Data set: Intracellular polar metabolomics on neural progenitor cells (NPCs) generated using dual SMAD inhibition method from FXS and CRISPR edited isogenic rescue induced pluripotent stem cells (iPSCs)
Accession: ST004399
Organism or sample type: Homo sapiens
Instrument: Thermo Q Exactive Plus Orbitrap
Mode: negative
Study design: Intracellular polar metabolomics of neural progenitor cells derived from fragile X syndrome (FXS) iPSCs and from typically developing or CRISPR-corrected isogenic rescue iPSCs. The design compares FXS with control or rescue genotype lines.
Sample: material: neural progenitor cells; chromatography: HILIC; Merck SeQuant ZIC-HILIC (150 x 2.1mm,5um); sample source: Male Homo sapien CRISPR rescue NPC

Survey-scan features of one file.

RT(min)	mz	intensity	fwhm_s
3.92	123.030	7.3e4	6
3.92	122.060	7.1e4	10
3.92	135.038	6.8e4	17
3.92	313.931	6.2e4	59
3.94	136.990	2.0e5	17
3.94	187.073	1.0e5	6
3.94	154.061	7.3e4	7
3.94	175.025	6.4e4	19
3.94	160.070	6.4e4	7
3.94	146.046	6.1e4	10
3.99	162.959	7.5e4	36
4.01	195.905	1.5e5	106
4.01	192.033	8.0e4	13
4.01	111.044	7.0e4	19
4.04	411.090	7.3e4	104
4.06	106.980	6.0e5	142
4.06	154.983	1.3e5	98
4.06	152.034	9.6e4	83
4.06	187.073	7.2e4	6
4.11	210.931	1.3e5	73
4.11	119.043	8.9e4	16
4.11	106.036	7.6e4	10
4.11	485.134	6.4e4	106
4.11	233.924	1.7e5	101
4.13	310.902	3.0e5	62
4.13	234.921	1.2e5	82
4.13	100.984	1.2e5	190
4.16	165.018	8.6e4	6
4.16	122.054	8.1e4	9
4.16	206.046	7.8e4	24
4.16	139.974	6.8e4	16
4.18	170.081	8.0e4	32
4.18	294.888	6.9e4	69
4.18	181.071	6.8e4	7
4.20	166.050	9.3e4	43
4.23	220.101	1.3e5	16
4.23	139.014	8.9e4	13
4.25	187.097	8.4e4	40
4.25	154.061	8.3e4	17
4.25	187.073	8.2e4	9
4.25	123.066	8.0e4	16
4.25	174.041	8.0e4	16
4.25	160.070	7.6e4	26
4.25	153.066	7.6e4	14
4.25	154.050	7.3e4	10
4.25	112.003	6.7e4	6
4.25	181.050	6.3e4	6
4.27	305.978	2.4e5	11
4.27	197.082	1.0e5	98
4.27	84.019	8.7e4	6
4.27	164.071	7.0e4	6
4.28	336.899	8.0e4	165
4.30	134.972	8.4e4	53
4.30	215.057	6.6e4	14
4.30	189.033	6.4e4	13
4.32	249.055	9.8e4	21
4.32	168.040	7.9e4	6
4.32	103.002	7.6e4	7
4.35	96.968	1.1e5	19
4.35	90.026	8.6e4	7
4.35	155.001	6.7e4	11
4.37	119.043	9.1e4	10
4.37	189.003	8.3e4	17
4.37	154.086	7.4e4	26
4.39	125.034	5.9e5	27
4.39	94.003	5.9e5	7
4.39	149.046	5.9e5	42
4.39	96.055	4.5e5	24
4.39	111.055	4.5e5	16
4.39	134.071	4.4e5	13
4.39	165.077	3.3e5	23
4.39	150.030	3.2e5	36
4.39	152.045	3.2e5	27
4.39	135.066	3.1e5	30
4.39	166.061	2.5e5	24
4.39	104.024	2.5e5	7
4.39	151.061	2.5e5	11
4.39	115.014	2.1e5	16
4.39	97.003	2.1e5	17
4.39	140.045	2.1e5	22
4.39	135.019	1.9e5	42
4.39	153.029	1.9e5	26
4.39	94.040	1.9e5	9
4.39	137.046	1.8e5	6
4.39	149.035	1.7e5	63
4.39	79.029	1.5e5	20
4.39	108.032	1.4e5	17
4.39	126.030	1.3e5	7
4.39	100.003	1.3e5	33
4.39	212.057	1.3e5	23
4.39	154.061	1.2e5	7
4.39	96.044	1.2e5	115
4.39	123.030	1.2e5	27
4.39	318.029	1.1e5	19
4.39	135.038	1.0e5	6
4.39	152.082	1.0e5	6
4.39	149.054	1.0e5	20
4.39	149.071	9.7e4	11
4.39	93.044	9.4e4	16
4.39	149.082	9.3e4	7
4.39	146.046	9.2e4	16
4.39	140.071	9.0e4	52
4.39	189.089	8.2e4	16
4.39	164.057	8.0e4	11
4.39	217.084	7.7e4	10
4.39	107.060	7.2e4	11
4.42	138.066	5.6e5	17
4.42	76.003	3.5e5	17
4.42	138.030	3.1e5	20
4.42	240.085	2.4e5	20
4.42	98.035	2.3e5	7
4.42	113.034	2.1e5	59
4.42	125.071	1.0e5	13
4.42	144.019	9.3e4	30
4.42	84.044	8.7e4	6
4.42	174.041	8.4e4	9
4.42	221.067	6.5e4	4
4.42	394.065	6.4e4	27
4.44	281.099	1.2e5	18
4.44	126.027	1.0e5	93
4.44	133.991	8.1e4	9
4.44	124.006	6.3e4	7
4.47	459.197	1.8e5	17
4.47	162.030	1.7e5	116
4.47	170.046	1.5e5	19
4.47	254.080	9.5e4	13
4.47	139.003	8.6e4	10
4.47	192.077	7.7e4	6
4.47	215.105	7.4e4	6
4.47	262.067	6.4e4	21
4.47	400.055	9.9e4	21
4.49	470.046	3.7e5	28
4.49	322.077	1.8e5	17
4.49	393.070	1.7e5	23
4.49	115.029	1.6e5	23
4.49	186.066	6.5e4	6
4.51	146.081	4.8e5	24
4.51	438.218	2.6e5	14
4.51	219.100	1.4e5	21
4.51	136.990	8.0e4	6
4.52	452.036	1.1e5	29
4.54	121.028	1.7e5	23
4.56	76.003	5.2e5	7
4.56	97.028	4.3e5	144
4.56	115.050	1.8e5	24
4.56	100.998	1.8e5	7
4.56	118.003	1.5e5	70
4.56	137.046	1.5e5	9
4.56	136.014	1.2e5	43
4.56	180.041	1.1e5	26
4.56	186.041	1.1e5	19
4.56	149.082	9.4e4	9
4.56	243.081	9.1e4	17
4.56	220.084	8.5e4	20
4.56	90.026	8.3e4	19
4.56	153.066	8.1e4	14
4.56	216.052	7.2e4	11
4.56	221.104	6.4e4	6
4.59	84.950	2.9e5	13
4.59	196.062	2.8e5	32
4.59	200.057	2.7e5	62
4.59	174.066	2.4e5	24
4.59	155.035	2.2e5	24
4.59	205.073	2.1e5	24
4.59	147.030	2.0e5	21
4.59	199.062	2.0e5	79
4.59	147.055	1.4e5	23
4.59	158.054	1.2e5	34
4.59	190.061	1.1e5	46
4.59	197.082	1.1e5	16
4.59	155.045	1.1e5	56
4.59	123.030	9.8e4	11
4.59	154.061	9.8e4	9
4.59	84.019	9.8e4	6
4.59	187.098	9.4e4	60
4.59	188.082	8.7e4	6
4.59	164.057	8.3e4	6
4.59	164.065	7.8e4	7
4.59	150.055	6.4e4	6
4.61	123.066	1.0e5	6
4.61	189.089	9.6e4	6
4.61	186.066	9.1e4	7
4.61	250.085	8.4e4	4
4.61	271.095	7.8e4	4
4.61	94.982	7.7e4	7
4.61	242.068	7.4e4	46
4.61	270.111	7.2e4	7
4.61	296.127	7.0e4	13
4.61	156.066	6.5e4	7
4.63	123.901	8.2e4	16
4.63	157.013	7.3e4	10
4.63	204.052	6.1e4	7
4.66	136.990	6.5e4	7
4.68	130.050	5.9e5	22
4.68	215.057	7.7e4	16
4.68	157.086	6.8e4	9
4.70	181.050	3.5e5	16
4.70	144.029	1.2e5	20
4.70	170.081	6.7e4	17
4.73	343.073	7.8e4	20
